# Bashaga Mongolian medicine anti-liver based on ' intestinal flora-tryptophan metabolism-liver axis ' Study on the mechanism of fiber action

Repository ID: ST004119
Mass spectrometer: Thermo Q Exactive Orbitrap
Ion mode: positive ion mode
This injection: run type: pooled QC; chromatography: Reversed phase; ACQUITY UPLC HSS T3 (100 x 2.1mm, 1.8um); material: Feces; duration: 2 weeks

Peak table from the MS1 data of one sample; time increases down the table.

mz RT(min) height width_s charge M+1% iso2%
270.2794 5.95 3.6e5 19 - - -
401.2323 5.95 2.3e5 15 - - -
343.2634 5.98 3.4e5 9 - - -
289.1800 5.98 1.5e5 24 - - -
309.2576 6.02 1.1e6 7 - - -
337.2523 6.02 5.2e5 11 - - -
413.2664 6.06 2.3e6 9 - - -
468.3086 6.06 5.2e5 11 - - -
773.4933 6.06 4.5e5 9 - - -
344.3161 6.06 2.8e5 11 - - -
161.0963 6.06 2.7e5 11 - - -
215.1795 6.06 1.9e5 11 - - -
457.3678 6.09 1.9e6 9 1 45 -
575.4895 6.09 1.7e6 9 1 45 -
358.2951 6.09 1.6e6 9 - - -
421.3463 6.09 1.5e6 9 1 31 -
139.0180 6.09 1.4e6 11 - - -
647.5091 6.09 1.4e6 11 1 38 -
582.3425 6.09 1.3e6 9 - - -
167.0130 6.09 1.3e6 11 - - -
505.4114 6.09 1.2e6 13 1 31 -
616.4265 6.09 1.2e6 9 1 29 -
462.2593 6.09 9.3e5 6 - - -
389.3161 6.09 8.7e5 6 - - -
305.2111 6.09 8.1e5 6 - - -
528.3181 6.09 7.9e5 9 - - -
438.2618 6.09 7.8e5 11 - - -
470.2963 6.09 7.8e5 9 - - -
146.0602 6.09 6.5e5 11 - - -
162.0552 6.09 6.4e5 11 - - -
228.2688 6.09 5.6e5 11 - - -
407.3022 6.09 5.6e5 11 - - -
208.0606 6.09 5.3e5 9 - - -
414.2153 6.09 4.7e5 6 - - -
311.2215 6.09 4.6e5 9 - - -
200.2275 6.09 4.4e5 22 - - -
573.3183 6.09 4.3e5 9 - - -
669.4904 6.09 4.3e5 9 - - -
370.2953 6.09 4.2e5 11 - - -
484.2756 6.09 4.1e5 9 - - -
427.3546 6.09 3.8e5 11 - - -
284.3312 6.09 3.7e5 9 - - -
661.4046 6.09 3.5e5 13 - - -
306.1911 6.09 3.5e5 9 - - -
154.0052 6.09 3.5e5 11 - - -
598.3370 6.09 3.4e5 6 - - -
328.3211 6.09 3.3e5 9 - - -
449.3494 6.09 3.3e5 6 - - -
804.4585 6.09 3.2e5 6 - - -
716.3693 6.09 3.1e5 22 - - -
603.3635 6.09 3.1e5 13 - - -
381.3152 6.09 3.1e5 6 - - -
351.2530 6.09 3.0e5 17 - - -
207.1747 6.09 2.9e5 9 - - -
205.1590 6.09 2.9e5 13 - - -
500.3433 6.09 2.8e5 22 - - -
412.2333 6.09 2.6e5 11 - - -
580.3272 6.09 2.6e5 13 - - -
278.1963 6.09 2.6e5 11 - - -
442.3019 6.09 2.5e5 11 - - -
700.4100 6.09 2.4e5 6 - - -
233.1900 6.09 2.3e5 9 - - -
367.2476 6.09 2.2e5 13 - - -
572.3635 6.09 2.2e5 22 - - -
201.2354 6.09 2.0e5 13 - - -
336.2378 6.09 2.0e5 11 - - -
489.3576 6.09 2.0e5 48 - - -
191.1067 6.09 1.9e5 9 - - -
304.3000 6.09 1.8e5 11 - - -
809.4119 6.09 1.7e5 17 - - -
305.2474 6.09 1.7e5 15 - - -
321.2428 6.09 1.7e5 9 - - -
515.3717 6.09 1.6e5 11 - - -
180.0446 6.09 1.6e5 13 - - -
281.1385 6.13 2.5e6 6 - - -
135.0807 6.13 2.3e6 9 1 8 -
346.3318 6.13 1.5e6 9 - - -
390.3214 6.13 1.5e6 15 - - -
295.2270 6.13 1.3e6 17 1 24 -
533.2932 6.13 1.0e6 9 - - -
452.4213 6.13 7.4e5 9 - - -
319.1906 6.13 4.2e5 6 - - -
347.2219 6.13 3.3e5 9 - - -
323.2581 6.13 3.3e5 13 - - -
331.2067 6.13 3.3e5 13 2 55 -
631.3594 6.13 2.9e5 9 - - -
315.2532 6.13 2.7e5 11 - - -
302.1858 6.13 2.5e5 26 - - -
225.0296 6.13 2.3e5 11 - - -
151.0354 6.13 2.1e5 11 - - -
132.0810 6.13 1.8e5 13 - - -
435.3229 6.13 1.5e5 17 - - -
469.3315 6.16 6.1e5 11 1 32 -
518.3246 6.16 6.0e5 9 1 34 -
473.3629 6.16 5.7e5 13 - - -
353.2689 6.16 4.0e5 6 - - -
144.0657 6.16 2.7e5 13 - - -
165.0913 6.16 2.4e5 13 - - -
393.2614 6.16 1.5e5 11 - - -
371.2583 6.20 1.9e6 15 1 28 -
